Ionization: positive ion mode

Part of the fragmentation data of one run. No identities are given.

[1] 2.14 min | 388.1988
84.084	1.000
85.044	0.287
130.049	0.473
155.029	0.225
174.036	0.225
189.026	0.395
226.975	0.233
228.894	0.271
236.913	0.248
242.187	0.411
255.015	0.279
259.138	0.287
282.115	0.302
310.978	0.240
342.165	0.395
342.238	0.388
345.097	0.248
370.166	0.372

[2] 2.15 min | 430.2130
84.045	0.141
120.044	0.242
121.051	0.109
121.074	0.193
136.063	0.219
136.092	0.107
137.040	0.074
137.073	0.869
137.092	0.111
163.977	0.109
175.059	0.141
175.089	0.117
203.079	0.111
248.100	0.189
249.096	0.152
259.089	0.070
266.114	1.000
267.107	0.111

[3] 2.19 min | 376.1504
114.034	0.215
131.061	0.179
132.104	0.231
141.042	0.287
184.039	0.163
184.052	0.295
185.062	0.410
213.086	0.167
224.081	0.227
230.046	0.187
247.083	1.000
247.122	0.151
248.088	0.319
314.104	0.155
314.129	0.414
331.103	0.183
332.132	0.582
358.131	0.267

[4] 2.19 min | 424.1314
84.045	0.113
114.002	0.162
156.013	0.137
174.021	0.080
186.021	0.117
192.033	0.491
194.035	0.062
214.019	0.228
232.028	0.072
241.028	0.070
259.039	0.502
260.020	0.221
260.040	0.099
277.050	0.327
278.031	0.101
295.059	1.000
296.061	0.099
349.073	0.397

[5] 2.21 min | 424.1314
84.044	0.067
114.000	0.096
116.016	0.081
156.010	0.184
174.021	0.111
186.023	0.087
192.033	0.550
214.017	0.213
232.028	0.069
259.037	0.472
260.022	0.253
260.041	0.070
277.049	0.340
278.053	0.075
295.060	1.000
295.094	0.097
296.063	0.081
349.070	0.319

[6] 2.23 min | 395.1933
86.062	0.161
130.050	0.131
132.101	0.240
176.072	0.112
208.057	0.232
212.091	0.093
216.088	0.191
220.057	0.164
232.080	0.107
233.117	0.199
238.066	0.128
248.057	0.134
256.081	0.303
295.131	0.109
311.121	0.716
341.135	0.249
359.150	1.000
377.156	0.481

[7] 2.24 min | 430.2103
92.049	0.203
92.056	0.127
121.076	0.558
122.060	0.152
136.060	0.412
136.072	0.149
137.071	0.734
175.085	0.103
220.109	0.122
232.114	0.144
248.104	0.135
250.119	1.000
250.146	0.190
255.017	0.108
266.110	0.946
266.139	0.111
299.061	0.146
430.213	0.168

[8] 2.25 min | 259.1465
84.081	0.490
114.055	0.050
122.096	0.046
168.100	0.060
176.985	0.044
195.112	0.205
213.124	1.000
213.161	0.050
214.125	0.158

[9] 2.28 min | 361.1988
84.044	0.397
95.047	0.267
130.079	0.244
136.075	0.397
138.095	0.267
158.024	0.405
163.087	0.252
165.055	1.000
169.064	0.267
179.148	0.237
182.081	0.786
184.116	0.237
193.065	0.267
233.114	0.244
325.152	0.260
326.130	0.366
343.162	0.359
344.145	0.290

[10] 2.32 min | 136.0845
91.054	1.000
92.057	0.067
107.049	0.157
117.057	0.047
118.064	0.098
119.049	0.114

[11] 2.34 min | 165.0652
77.039	0.130
91.054	0.206
94.037	0.048
95.049	0.579
96.054	0.046
119.048	0.465
119.058	0.194
120.058	0.071
123.045	1.000
124.046	0.042

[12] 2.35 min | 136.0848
91.054	1.000
92.056	0.106
107.049	0.252
109.065	0.090
119.049	0.266

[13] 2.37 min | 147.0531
90.964	0.053
91.054	0.968
92.056	0.175
101.052	0.138
103.058	0.164
119.009	0.116
119.049	1.000
119.063	0.153
120.845	0.048
147.049	0.392

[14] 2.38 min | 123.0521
91.071	0.111
95.049	1.000
95.987	0.063
96.051	0.078
103.053	0.111
117.959	0.063

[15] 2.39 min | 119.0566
91.047	0.367
91.054	1.000
91.063	0.306
92.064	0.172
106.940	0.089
116.972	0.089
117.037	0.122
117.057	0.144

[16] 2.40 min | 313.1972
86.096	0.171
91.054	0.140
91.066	0.046
95.050	0.055
107.050	0.055
119.048	0.236
123.044	0.408
132.101	0.277
136.076	0.757
137.079	0.124
147.044	0.106
165.054	0.851
166.059	0.120
182.081	1.000
182.109	0.110
183.086	0.094

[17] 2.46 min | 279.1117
125.960	0.137
135.946	0.375
136.953	0.414
149.025	0.566
153.955	0.614
154.965	0.145
160.981	0.142
167.031	0.134
176.984	1.000
177.000	0.274
179.001	0.124
194.996	0.160
197.011	0.206
202.016	0.180
202.998	0.251
205.013	0.173
219.058	0.734
238.047	0.185

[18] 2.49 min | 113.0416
95.028	0.109
96.007	1.000
96.874	0.050
97.009	0.227

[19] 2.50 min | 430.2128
84.048	0.219
94.064	0.444
97.026	0.222
97.033	0.183
122.063	0.228
136.063	0.172
137.072	0.388
187.084	0.278
250.117	0.281
256.085	0.497
266.113	0.746
274.091	0.417
346.142	0.482
376.145	0.257
376.165	0.201
394.165	1.000
394.228	0.175
412.171	0.284

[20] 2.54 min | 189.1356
84.044	1.000
97.026	0.122
102.055	0.117
115.050	0.131
118.978	0.117
121.970	0.113
125.023	0.149
130.049	0.311
131.056	0.234
136.958	0.324
142.085	0.167
143.120	0.383
146.969	0.122
160.011	0.095
168.789	0.059
170.150	0.113
172.096	0.297
173.098	0.135

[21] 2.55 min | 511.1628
136.082	0.094
172.111	0.115
183.091	0.097
224.897	0.094
241.026	0.090
255.979	0.104
256.979	0.177
267.037	0.191
267.060	1.000
267.085	0.243
269.034	0.101
286.076	0.104
321.077	0.111
323.975	0.111
335.998	0.090
339.938	0.097
421.861	0.097
508.285	0.094

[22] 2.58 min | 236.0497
83.053	0.112
100.078	0.101
108.047	0.257
109.075	0.125
117.959	0.169
125.001	0.584
125.027	0.132
134.994	0.122
143.012	0.115
153.962	0.199
175.014	0.193
176.984	1.000
192.066	0.362
193.053	0.169
194.027	0.105
195.005	0.230
195.995	0.172
202.969	0.112

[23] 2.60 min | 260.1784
84.969	0.225
86.097	0.562
102.970	0.213
130.054	0.594
130.070	0.244
131.975	0.413
136.953	0.381
141.957	0.369
147.076	0.931
148.993	0.325
159.967	1.000
161.015	0.325
165.983	0.369
168.970	0.281
176.985	0.744
179.002	0.363
202.015	0.225
222.010	0.213

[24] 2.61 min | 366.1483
121.065	0.134
134.047	0.129
136.063	0.134
148.999	0.124
152.058	1.000
152.074	0.267
153.056	0.424
168.060	0.143
193.016	0.129
199.017	0.120
222.039	0.138
232.136	0.134
261.116	0.166
292.083	0.152
293.136	0.143
305.094	0.134
322.126	0.147
324.970	0.221

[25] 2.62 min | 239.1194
84.044	0.723
93.042	0.059
103.061	0.050
108.040	0.080
110.061	1.000
130.050	0.312
134.060	0.064
136.966	0.059
164.066	0.045
175.084	0.092
176.075	0.104
186.040	0.043
192.064	0.129
193.096	0.089
194.079	0.073
222.079	0.279
222.098	0.089
223.074	0.043

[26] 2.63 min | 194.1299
95.046	0.117
107.048	1.000
110.061	0.156
118.061	0.167
125.982	0.156
131.950	0.172
133.065	0.144
133.959	0.139
135.043	0.600
135.063	0.178
135.090	0.178
136.050	0.178
136.952	0.133
138.063	0.189
138.074	0.139
172.951	0.128
178.960	0.133
189.034	0.144

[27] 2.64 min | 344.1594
91.052	0.138
95.050	0.085
107.049	0.120
127.037	0.126
135.068	0.110
136.076	0.110
148.076	0.101
165.058	0.207
182.088	0.177
194.083	0.177
256.987	0.129
280.116	0.110
298.121	0.085
308.113	0.460
326.091	0.087
326.121	0.867
326.126	1.000
327.126	0.163

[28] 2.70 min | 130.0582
83.093	0.132
84.045	1.000
84.064	0.186

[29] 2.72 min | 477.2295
84.043	0.157
110.059	0.386
110.084	0.054
130.052	0.158
222.077	0.188
222.093	0.053
222.107	0.042
223.079	0.055
239.103	1.000
240.105	0.096

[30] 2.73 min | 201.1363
84.962	0.729
86.052	0.280
87.040	0.280
88.971	0.246
91.056	0.254
99.948	0.508
102.969	0.415
105.074	0.305
129.056	0.254
132.994	0.559
133.011	0.263
141.963	0.246
146.965	0.263
148.990	0.678
153.961	0.254
159.969	1.000
165.105	0.246
176.992	0.475

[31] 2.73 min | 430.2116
93.073	0.167
108.043	0.192
121.073	0.202
136.062	0.483
177.067	0.172
194.084	0.261
249.090	0.177
265.112	0.256
266.113	0.764
274.095	0.340
342.996	0.187
346.141	0.646
349.076	0.182
353.017	0.177
376.152	0.305
394.155	0.434
412.175	1.000
428.032	0.350

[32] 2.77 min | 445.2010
146.058	0.333
152.061	0.339
162.055	1.000
162.070	0.202
163.055	0.190
164.072	0.964
164.091	0.333
170.081	0.196
179.081	0.196
209.084	0.202
253.096	0.244
255.110	0.238
261.079	0.226
273.061	0.232
280.093	0.196
316.126	0.220
318.001	0.202
401.220	0.208

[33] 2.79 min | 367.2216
84.080	0.806
85.045	0.418
88.040	0.403
99.066	0.538
129.104	1.000
175.980	0.418
181.069	0.448
186.124	0.791
187.088	0.418
191.081	0.493
192.975	0.478
214.885	0.418
236.951	0.493
251.029	0.538
266.882	0.448
275.003	0.403
326.036	0.508
350.172	0.776

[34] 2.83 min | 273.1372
83.026	0.389
122.061	0.444
128.033	0.389
130.051	0.417
149.010	0.431
170.082	0.653
172.015	0.417
174.987	0.431
175.001	0.458
176.986	1.000
187.109	0.375
188.927	0.403
190.954	0.444
203.001	0.750
212.984	0.417
230.938	0.389
232.925	0.403
257.097	0.389

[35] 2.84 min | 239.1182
82.064	0.071
84.045	0.323
102.054	0.076
107.061	0.088
108.048	0.086
110.061	1.000
111.043	0.071
111.063	0.370
119.054	0.081
130.046	0.211
131.053	0.088
153.977	0.076
167.168	0.076
175.089	0.125
175.104	0.071
176.013	0.076
222.074	0.515
222.092	0.093

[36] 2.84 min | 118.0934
71.877	0.353
76.814	1.000

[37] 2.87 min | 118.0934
110.042	1.000

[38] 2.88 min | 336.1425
108.050	0.177
117.058	0.206
118.039	0.162
130.049	0.191
146.056	0.225
161.071	1.000
161.099	0.162
162.055	0.456
182.082	0.177
190.049	0.608
191.058	0.529
207.075	0.417
226.891	0.265
230.095	0.167
251.070	0.196
251.849	0.172
275.107	0.152
308.024	0.206

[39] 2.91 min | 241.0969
98.104	0.329
102.055	0.357
113.961	0.672
136.952	0.386
151.058	0.429
156.064	0.343
159.969	0.686
164.996	0.343
172.945	0.429
173.076	0.343
176.985	0.386
185.004	0.357
187.061	0.357
188.927	0.372
196.098	0.643
197.033	0.400
197.071	0.443
222.076	1.000

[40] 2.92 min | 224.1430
89.033	0.150
91.052	1.000
92.051	0.175
93.073	0.275
93.085	0.140
95.047	0.180
106.030	0.145
106.038	0.140
119.049	0.235
121.063	0.585
122.041	0.185
123.042	0.180
133.055	0.190
163.106	0.140
165.054	0.935
177.958	0.150
206.091	0.145
224.146	0.255

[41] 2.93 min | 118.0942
70.074	0.143
91.055	0.714
93.882	0.190
96.050	0.595
114.042	1.000

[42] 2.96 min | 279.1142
118.940	0.218
135.946	0.316
136.953	0.345
148.987	0.171
149.024	0.377
153.956	0.697
159.985	0.100
163.975	0.111
176.984	1.000
177.976	0.125
177.991	0.094
179.000	0.318
194.991	0.107
195.998	0.111
218.025	0.098
219.061	0.136
236.045	0.122
238.043	0.120

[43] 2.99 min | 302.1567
84.049	0.211
96.045	0.181
128.068	1.000
137.014	0.181
143.026	0.193
159.011	0.193
173.103	0.181
177.066	0.181
178.052	0.175
199.144	0.181
203.943	0.181
213.078	0.181
235.873	0.181
239.058	0.187
266.113	0.331
284.119	0.253
295.871	0.187
300.165	0.175

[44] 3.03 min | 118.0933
79.010	0.240
91.072	1.000
97.927	0.240
101.945	0.320

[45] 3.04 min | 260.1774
84.044	0.433
96.045	0.167
114.091	1.000
130.052	0.151
131.116	0.729
138.093	0.220
155.120	0.256
156.121	0.087
176.980	0.158
177.977	0.109
178.998	0.138
179.031	0.095
183.004	0.087
185.982	0.107
197.129	0.691
197.147	0.220
222.023	0.104
243.133	0.433

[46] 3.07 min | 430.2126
84.045	0.069
92.050	0.085
121.075	0.341
130.047	0.078
136.063	0.191
137.071	0.105
175.085	0.061
232.110	0.191
248.104	0.051
250.119	1.000
251.126	0.077
252.139	0.051
263.099	0.070
266.111	0.293
266.116	0.293
267.111	0.125
348.067	0.102
348.962	0.055

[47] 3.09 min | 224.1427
77.037	0.053
91.053	0.285
92.054	0.064
93.070	0.493
94.066	0.049
100.974	0.060
103.061	0.232
119.051	0.119
121.061	0.270
121.153	0.066
122.070	0.055
130.950	0.077
130.981	0.062
163.042	0.077
165.055	1.000
166.056	0.064
178.986	0.053
209.011	0.053

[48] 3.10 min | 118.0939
72.543	0.143
80.130	0.143
104.837	0.381
105.358	0.333
107.018	1.000

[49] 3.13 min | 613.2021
130.050	0.089
131.045	0.122
177.034	0.621
179.048	0.279
181.060	0.098
211.022	0.079
231.043	1.000
231.066	0.102
233.044	0.114
233.059	0.088
235.020	0.320
355.076	0.397
484.120	0.774
484.155	0.094
485.132	0.122
486.110	0.086
538.125	0.111
595.146	0.166

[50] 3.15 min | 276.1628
108.959	0.062
136.957	0.088
147.006	0.059
148.993	0.107
149.024	0.186
151.961	0.076
153.958	0.242
154.964	0.085
158.974	0.279
174.986	0.148
176.983	1.000
190.996	0.081
194.992	0.148
203.009	0.073
204.008	0.084
206.051	0.061
219.061	0.088
236.033	0.084

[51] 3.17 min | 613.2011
130.052	0.072
131.042	0.054
131.049	0.052
155.083	0.057
177.033	0.459
179.048	0.171
199.070	0.077
231.043	1.000
232.045	0.128
235.020	0.211
265.031	0.080
288.066	0.105
355.073	0.335
409.085	0.074
484.116	0.580
486.113	0.116
538.118	0.075
595.142	0.134

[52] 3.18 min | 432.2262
104.051	0.067
121.076	0.459
186.101	0.058
187.087	0.081
232.107	0.290
233.091	0.080
233.109	0.079
250.118	1.000
250.141	0.101
251.123	0.124
266.116	0.061

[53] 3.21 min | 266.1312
84.044	0.698
92.049	0.496
102.052	0.067
109.075	0.089
120.045	0.470
121.052	0.283
129.068	0.082
130.050	0.416
130.065	0.121
137.071	1.000
138.077	0.096
147.093	0.116
175.087	0.720
176.090	0.136
203.083	0.408
221.093	0.091
248.103	0.184
249.090	0.078

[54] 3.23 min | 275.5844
84.043	0.104
118.942	0.177
130.979	0.182
148.986	0.092
149.029	0.078
158.975	0.284
162.965	0.149
163.975	0.085
174.992	0.142
176.985	1.000
177.997	0.076
193.005	0.111
197.010	0.123
201.065	0.078
203.001	0.220
230.144	0.262
236.036	0.121
258.132	0.121

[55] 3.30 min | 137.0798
92.049	1.000
93.057	0.109
110.066	0.056
118.942	0.045
120.044	0.122
121.060	0.098
121.091	0.069

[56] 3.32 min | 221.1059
110.062	0.205
118.944	0.282
130.064	0.487
132.044	0.277
132.055	0.174
132.080	0.297
136.951	0.226
145.079	0.236
146.056	0.174
153.955	0.246
154.961	0.297
159.089	0.261
163.968	0.174
166.054	0.287
175.088	1.000
176.089	0.287
180.977	0.261
208.993	0.195

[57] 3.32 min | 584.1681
137.071	0.430
148.984	0.387
154.993	0.380
159.970	0.380
198.025	0.345
212.011	0.423
256.033	0.380
266.114	0.993
284.033	0.556
293.047	0.430
301.065	0.359
320.035	0.500
338.036	0.345
402.067	0.430
403.057	0.479
403.077	0.359
449.079	1.000
567.125	0.401

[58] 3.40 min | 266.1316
84.044	0.621
92.049	0.594
93.055	0.112
109.075	0.069
120.045	0.409
121.052	0.211
130.050	0.381
131.055	0.077
131.062	0.064
132.068	0.101
137.071	1.000
147.092	0.142
148.095	0.079
175.086	0.802
176.090	0.092
203.081	0.302
248.104	0.156
249.088	0.126

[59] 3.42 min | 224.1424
77.042	0.128
79.053	0.120
91.054	0.574
91.066	0.143
93.070	0.550
94.074	0.116
95.055	0.116
120.055	0.136
121.066	1.000
133.083	0.132
145.014	0.093
151.071	0.132
164.038	0.093
165.056	0.977
165.077	0.236
165.093	0.109
165.209	0.124
179.136	0.112

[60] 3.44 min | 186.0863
91.055	0.147
111.969	0.143
112.077	0.277
112.097	0.138
113.080	0.106
118.946	0.115
118.967	0.111
118.979	0.120
131.976	0.120
140.070	1.000
141.076	0.111
142.083	0.129
148.959	0.198
155.077	0.106
163.034	0.115
169.056	0.161
179.985	0.111
181.038	0.161

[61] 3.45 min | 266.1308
84.045	0.676
92.050	0.692
109.078	0.200
120.044	0.331
121.048	0.126
121.058	0.116
129.064	0.110
129.067	0.154
130.048	0.327
130.063	0.252
137.072	1.000
138.073	0.090
147.090	0.144
175.088	0.769
188.926	0.103
203.082	0.277
248.106	0.223
249.092	0.105

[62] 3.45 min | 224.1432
77.037	0.121
90.042	0.093
91.053	0.273
92.059	0.138
93.039	0.100
93.069	0.650
103.055	0.083
109.103	0.100
119.051	0.256
121.064	0.329
122.070	0.201
151.099	0.086
163.034	0.204
165.055	1.000
170.077	0.118
178.117	0.149
190.160	0.111
209.006	0.086

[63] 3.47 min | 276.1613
120.965	0.078
133.001	0.120
134.956	0.082
148.991	0.321
149.028	0.154
158.976	0.216
158.991	0.121
162.972	0.083
176.984	1.000
177.988	0.144
178.992	0.095
179.006	0.104
194.994	0.216
195.006	0.091
201.013	0.097
202.998	0.292
236.036	0.201
237.032	0.087

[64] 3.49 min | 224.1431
80.056	0.087
81.032	0.084
91.054	0.281
91.062	0.076
93.069	0.497
94.040	0.089
119.052	0.150
121.065	0.145
121.086	0.084
124.998	0.079
135.046	0.184
136.050	0.129
149.026	0.126
159.968	0.074
165.054	1.000
165.071	0.174
166.059	0.134
183.938	0.084

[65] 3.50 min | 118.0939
85.045	0.194
99.947	0.806
105.038	1.000
106.944	0.694

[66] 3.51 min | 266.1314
84.042	0.424
85.050	0.366
92.049	0.587
120.044	0.302
121.052	0.285
122.056	0.192
129.075	0.192
130.051	0.721
130.063	0.308
136.052	0.320
137.071	1.000
175.086	0.965
175.106	0.221
176.047	0.238
176.098	0.238
183.075	0.244
203.081	0.610
210.092	0.192

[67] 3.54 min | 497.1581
117.015	0.231
136.063	0.224
152.064	0.266
228.954	0.238
241.124	0.231
295.963	0.238
305.084	0.392
310.919	0.364
365.025	0.224
394.016	0.259
415.104	0.399
416.102	0.503
433.092	0.308
433.115	0.706
451.122	1.000
477.882	0.245
479.122	0.518
480.160	0.231

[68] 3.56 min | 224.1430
79.054	0.338
91.053	0.669
92.065	0.093
93.068	0.626
97.101	0.132
103.056	0.166
119.943	0.079
120.054	0.083
121.066	0.464
129.983	0.083
132.998	0.116
163.042	0.083
164.996	0.093
165.054	1.000
166.070	0.162
168.074	0.093
178.980	0.086
206.077	0.089

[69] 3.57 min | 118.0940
71.211	0.231
73.330	0.231
85.489	0.308
87.780	0.346
88.842	0.269
88.933	1.000

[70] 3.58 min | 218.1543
85.029	0.421
117.946	0.139
120.959	0.115
128.964	0.119
132.992	0.194
134.969	0.115
136.948	0.262
148.988	0.226
149.974	0.115
150.000	0.119
153.957	0.361
153.977	0.123
158.972	0.298
162.969	0.123
176.985	1.000
177.988	0.337
194.994	0.317
212.143	0.123

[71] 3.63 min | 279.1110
118.944	0.139
130.977	0.160
135.944	0.193
136.954	0.341
149.023	0.694
153.951	0.160
153.955	0.218
153.958	0.121
158.968	0.193
162.969	0.206
176.984	1.000
178.995	0.287
194.996	0.226
196.005	0.218
203.000	0.249
219.058	0.364
223.019	0.118
252.066	0.123

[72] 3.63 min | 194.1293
99.063	0.214
107.049	0.490
107.058	0.275
116.062	0.296
118.978	0.265
120.057	0.265
120.949	0.112
128.927	0.316
129.960	0.122
134.999	0.275
135.047	1.000
136.046	0.684
138.069	0.653
164.949	0.316
169.078	0.316
169.955	0.265
171.026	0.255
174.993	0.265

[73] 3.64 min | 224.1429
77.040	0.178
79.062	0.098
90.044	0.115
91.056	0.353
91.066	0.192
93.069	0.898
95.050	0.098
121.062	0.119
121.071	0.108
122.066	0.112
125.017	0.105
134.988	0.105
136.954	0.122
149.027	0.140
152.998	0.203
165.055	1.000
168.036	0.105
195.934	0.119

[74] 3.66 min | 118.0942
74.034	0.143
75.923	0.714
87.003	1.000
106.944	0.714
107.121	0.548
113.967	0.691
